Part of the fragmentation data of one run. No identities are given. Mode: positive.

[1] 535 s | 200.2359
95.082 100.00
112.955 68.12
114.953 43.12
115.052 44.38
115.979 36.87
116.952 39.38
116.975 30.62
117.068 75.00
117.935 68.75
124.966 35.01
128.952 70.02
141.138 39.38
153.068 34.38
200.238 93.12

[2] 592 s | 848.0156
217.153 27.93
243.130 10.08
328.228 15.12
330.239 13.76
338.210 18.07
356.216 100.00
357.221 16.91
455.287 78.37
574.390 12.61
618.340 17.43
643.437 9.66
726.482 13.02
731.431 13.02
848.017 10.50

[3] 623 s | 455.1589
107.084 18.70
119.084 100.00
120.087 34.86
135.080 27.27
136.082 11.10
155.007 4.11
182.151 4.66
228.159 20.20
242.176 17.19
313.274 34.86
314.280 6.57
371.159 8.70
435.167 6.65
455.160 79.79

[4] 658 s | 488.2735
107.966 1.88
127.111 1.90
134.981 1.92
182.154 3.34
242.176 29.15
243.180 2.78
247.107 19.46
264.157 55.03
265.159 7.76
266.165 1.79
282.163 1.75
376.148 3.38
377.160 1.57
488.275 100.00

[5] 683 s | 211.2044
95.084 41.33
98.058 92.87
112.990 33.33
113.971 17.77
114.091 20.00
117.070 25.34
118.958 20.45
119.060 33.33
121.087 22.22
131.000 100.00
135.045 26.66
138.124 26.66
153.064 20.45
167.058 23.11

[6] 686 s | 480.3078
116.071 2.06
127.109 3.13
196.170 3.77
225.091 3.32
242.175 81.74
243.177 13.48
256.191 100.00
257.193 9.06
260.193 2.81
441.296 3.13

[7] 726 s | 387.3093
95.084 43.92
99.113 41.63
107.965 51.46
137.134 27.73
146.968 33.52
149.023 100.00
184.890 36.43
239.237 31.23
285.136 34.11
285.176 41.04
289.168 30.05
299.289 27.73
347.254 88.43
385.289 31.79

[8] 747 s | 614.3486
111.044 3.01
119.084 100.00
120.087 12.25
129.053 3.12
133.063 7.97
173.063 2.20
199.078 3.44
225.094 4.03
311.167 9.32
315.174 2.39
329.178 3.67
461.238 2.98
597.324 6.85
598.329 3.61

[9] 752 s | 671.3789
98.069 2.74
112.085 16.15
119.084 13.89
141.112 100.00
142.114 3.63
263.126 3.05
267.122 12.17
323.186 10.36
397.202 3.67
433.187 2.61
527.302 3.45
531.274 17.16
532.278 5.85
545.311 3.02

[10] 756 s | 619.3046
119.084 32.52
120.086 7.87
125.081 3.47
133.064 8.38
175.131 3.18
200.129 3.47
298.913 3.47
312.165 4.19
313.271 4.48
341.306 3.25
575.160 5.92
598.334 3.61
601.294 3.90
619.307 100.00

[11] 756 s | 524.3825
239.236 54.35
240.129 20.50
240.240 15.50
313.273 54.79
358.245 12.57
359.245 100.00
359.746 40.19
360.244 35.23
360.744 17.38
387.205 14.04
405.216 13.06
461.240 11.77
479.251 26.71
481.246 13.84

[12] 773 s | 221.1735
95.084 100.00
96.935 37.06
105.067 31.76
107.083 42.94
109.100 33.52
114.947 37.65
119.084 41.19
121.099 49.41
125.950 41.19
131.084 47.07
138.971 30.59
141.002 30.59
155.972 51.17
165.055 54.69

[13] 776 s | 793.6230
178.122 5.09
206.150 7.55
220.167 7.24
221.174 100.00
222.179 19.54
249.167 6.87
250.177 80.86
251.182 11.93
266.172 25.05
267.172 5.34
362.302 16.21
406.293 12.59
407.300 5.44
408.308 28.64

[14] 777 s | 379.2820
111.112 12.23
141.113 17.74
158.965 14.67
159.088 14.99
175.038 13.45
184.889 15.30
198.114 12.84
203.051 14.67
242.851 12.54
244.843 14.06
251.178 13.15
313.278 14.67
321.270 12.54
379.283 100.00

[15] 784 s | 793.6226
150.087 4.14
164.104 6.32
178.119 8.24
192.135 4.71
206.151 8.26
220.167 10.21
221.174 100.00
222.179 18.41
248.162 4.88
250.177 82.37
251.180 8.42
266.172 26.64
362.301 13.06
408.307 11.27

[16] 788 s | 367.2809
95.085 26.46
97.099 15.20
121.033 14.95
133.087 13.72
146.058 11.03
151.098 24.76
152.002 11.27
161.016 10.54
184.889 55.37
256.069 10.78
320.861 10.54
328.290 18.38
365.311 11.52
367.282 100.00

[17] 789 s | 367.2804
95.082 16.55
98.102 16.89
109.099 21.96
129.985 22.30
133.081 14.87
151.095 15.20
157.097 15.20
182.896 16.55
184.888 33.45
199.020 15.54
254.258 17.57
255.086 17.22
328.185 17.22
367.280 100.00

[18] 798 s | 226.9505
96.935 100.00
96.961 25.00
98.959 29.08
102.953 23.97
105.043 26.54
114.947 80.08
115.082 21.94
120.056 37.26
125.069 21.42
126.968 30.10
127.974 32.15
128.962 23.47
137.965 68.36
159.988 21.42

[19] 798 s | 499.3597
129.986 7.06
133.084 6.54
158.964 38.87
184.890 7.69
226.951 46.85
252.878 6.71
273.095 6.71
283.260 7.29
320.868 3.35
347.264 3.35
385.209 3.70
495.280 5.44
497.343 7.81
499.360 100.00

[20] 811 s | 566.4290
158.965 10.13
226.952 43.70
254.145 34.69
255.142 16.35
386.275 23.74
387.276 100.00
387.776 47.19
388.276 56.49
388.780 25.00
389.272 16.20
430.914 11.61
483.225 9.47
507.285 11.32
564.603 10.95

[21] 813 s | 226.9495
96.936 100.00
97.941 23.83
114.947 50.24
117.979 57.52
119.973 27.47
125.951 40.41
126.966 27.98
129.968 22.28
137.961 30.57
141.933 39.89
145.934 22.80
155.973 49.22
181.095 21.24
196.114 31.62

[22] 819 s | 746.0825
267.268 5.03
341.304 5.52
381.297 56.20
382.300 100.00
383.303 65.48
384.306 13.29
387.275 24.34
387.777 10.83
388.274 10.42
388.776 5.36
507.283 2.77
566.430 6.81
566.930 5.76
567.431 3.83

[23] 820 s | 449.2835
95.083 12.82
97.098 11.88
98.101 19.69
103.073 12.50
113.128 14.38
133.084 25.00
141.153 12.82
145.120 12.82
149.021 14.69
187.975 16.56
239.148 12.19
250.151 15.00
381.296 100.00
446.316 20.31

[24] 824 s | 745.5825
133.085 5.99
341.305 4.90
381.297 78.03
382.300 100.00
383.303 40.36
384.306 7.56
387.275 30.15
387.779 12.84
388.273 12.47
388.773 7.35
566.430 8.37
566.929 4.93
567.432 4.59
709.380 13.96

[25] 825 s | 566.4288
133.084 8.67
158.963 13.72
226.951 100.00
227.957 5.19
267.267 8.02
294.938 7.42
341.303 7.16
362.926 20.57
387.277 16.33
387.792 4.84
388.269 11.10
388.772 5.29
430.911 12.66
507.281 4.49

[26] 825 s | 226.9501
95.043 31.52
95.057 26.05
96.936 60.60
97.936 43.04
113.939 46.66
116.970 44.24
121.063 58.79
125.941 24.24
127.971 27.27
137.962 100.00
141.935 29.10
156.982 47.88
177.958 23.63
208.148 26.05

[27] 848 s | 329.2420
95.082 22.72
97.062 26.32
97.100 21.06
106.002 15.23
109.099 12.19
131.104 11.36
141.115 16.06
207.087 12.19
256.864 13.29
285.272 26.32
286.283 21.61
326.375 46.83
327.383 13.57
329.241 100.00

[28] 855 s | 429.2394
95.085 3.78
105.070 3.01
107.963 3.54
119.085 4.61
129.984 5.49
145.046 3.19
158.964 100.00
184.887 6.44
203.980 7.97
226.951 90.38
311.292 15.19
389.271 3.37
427.303 4.49
429.243 3.84

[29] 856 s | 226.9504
95.083 47.17
96.936 63.53
112.084 27.05
113.940 32.08
114.093 42.77
116.970 40.26
117.981 25.78
126.967 41.50
137.963 100.00
138.951 30.81
143.953 43.41
153.097 28.30
157.972 33.33
159.970 29.57

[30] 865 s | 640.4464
111.043 11.96
119.084 100.00
120.087 12.30
129.054 10.02
129.985 9.01
135.080 20.72
211.205 49.68
212.209 8.24
226.951 9.72
283.263 70.02
284.266 16.48
311.292 8.95
357.262 56.79
491.335 18.47

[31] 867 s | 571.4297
133.085 100.00
144.076 20.61
158.964 29.13
166.089 22.80
177.113 63.09
221.139 17.68
226.952 61.62
371.227 31.69
562.916 41.21
563.415 18.49
563.920 17.58
565.391 24.72
565.896 24.08
571.432 22.89

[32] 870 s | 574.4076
117.051 25.44
129.986 35.55
133.084 100.00
144.074 32.08
158.963 32.67
205.109 63.57
226.954 43.92
232.898 25.73
265.960 39.89
283.266 25.15
371.226 34.40
409.329 34.96
410.332 28.61
510.348 36.13

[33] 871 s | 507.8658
133.085 53.86
144.076 42.09
166.090 20.87
177.112 51.46
188.101 17.65
221.137 25.73
370.740 18.65
373.213 35.16
469.377 100.00
470.381 29.20
496.878 36.06
499.355 48.19
499.855 34.08
507.870 25.34

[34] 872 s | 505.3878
115.073 22.71
129.987 19.08
133.085 93.21
144.075 34.79
155.099 28.98
177.112 100.00
188.102 18.36
221.139 57.23
243.151 21.02
281.248 19.81
282.277 19.32
469.379 54.59
501.368 26.10
503.443 24.40

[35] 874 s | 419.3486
107.964 10.78
113.055 7.65
141.112 23.47
145.963 11.48
149.022 100.00
158.964 23.30
184.884 8.17
211.134 8.87
213.010 8.17
215.032 7.82
216.921 16.17
349.193 7.31
417.286 9.05
419.351 72.02

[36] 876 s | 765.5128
98.069 7.28
101.069 2.33
112.085 34.33
119.084 37.89
120.087 5.14
141.112 100.00
142.115 5.98
146.095 2.30
226.951 3.08
623.396 2.83
625.408 12.31
626.414 4.43
666.436 13.93
667.440 6.03

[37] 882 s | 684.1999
147.064 24.50
149.043 22.05
221.084 49.71
225.043 22.07
239.095 24.12
281.051 24.01
341.018 64.40
355.069 67.92
356.070 21.91
359.028 40.16
429.088 100.00
430.090 36.99
431.085 20.94
684.202 21.94

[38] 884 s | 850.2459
223.063 28.56
266.999 14.51
281.051 32.79
297.082 15.37
299.061 20.72
341.017 25.34
355.069 100.00
356.070 32.47
357.068 23.78
359.028 18.33
371.101 65.23
372.101 20.01
429.088 27.12
445.120 20.72

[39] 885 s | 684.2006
147.064 25.05
149.044 27.32
207.032 24.94
221.084 48.46
225.043 26.78
281.051 30.05
341.018 67.72
355.070 71.44
356.070 31.37
357.068 22.00
359.028 52.25
429.088 100.00
430.088 50.15
431.086 24.84

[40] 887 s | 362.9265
108.982 3.12
112.084 2.83
129.985 5.73
151.094 12.62
158.964 100.00
170.965 3.84
184.888 14.21
185.077 4.21
226.951 30.03
241.209 3.12
252.870 3.99
284.295 22.62
285.296 5.08
361.148 14.50

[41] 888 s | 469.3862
109.099 2.46
127.146 2.79
129.986 34.30
158.964 7.32
177.111 2.83
197.975 9.08
212.202 2.62
226.953 4.12
265.961 18.48
283.174 4.95
287.173 5.87
450.466 2.83
467.386 5.83
469.383 100.00

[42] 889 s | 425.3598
124.081 11.46
129.987 19.17
133.086 23.79
139.106 11.23
140.064 11.68
147.101 11.46
158.964 34.79
195.125 14.98
218.078 18.29
226.951 16.08
239.148 15.20
380.385 18.29
421.336 11.90
425.361 100.00

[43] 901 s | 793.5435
98.070 4.97
112.085 26.90
119.084 30.20
133.063 7.37
141.112 100.00
142.115 6.28
239.237 6.54
385.294 5.55
517.352 7.80
560.393 4.76
651.424 9.94
652.428 4.24
694.466 23.65
695.471 10.09

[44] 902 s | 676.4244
95.084 1.58
111.043 1.92
119.084 14.60
120.088 7.46
129.053 1.91
135.079 3.27
239.236 3.45
240.240 4.20
265.962 1.81
340.356 2.98
386.298 3.54
387.301 3.11
521.376 2.13
676.426 100.00

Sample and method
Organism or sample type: Photorhabdus
Instrument: impact
Preparation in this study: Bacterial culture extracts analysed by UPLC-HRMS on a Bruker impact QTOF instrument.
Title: Xenorhabdus Photorhabdus GoetheUni
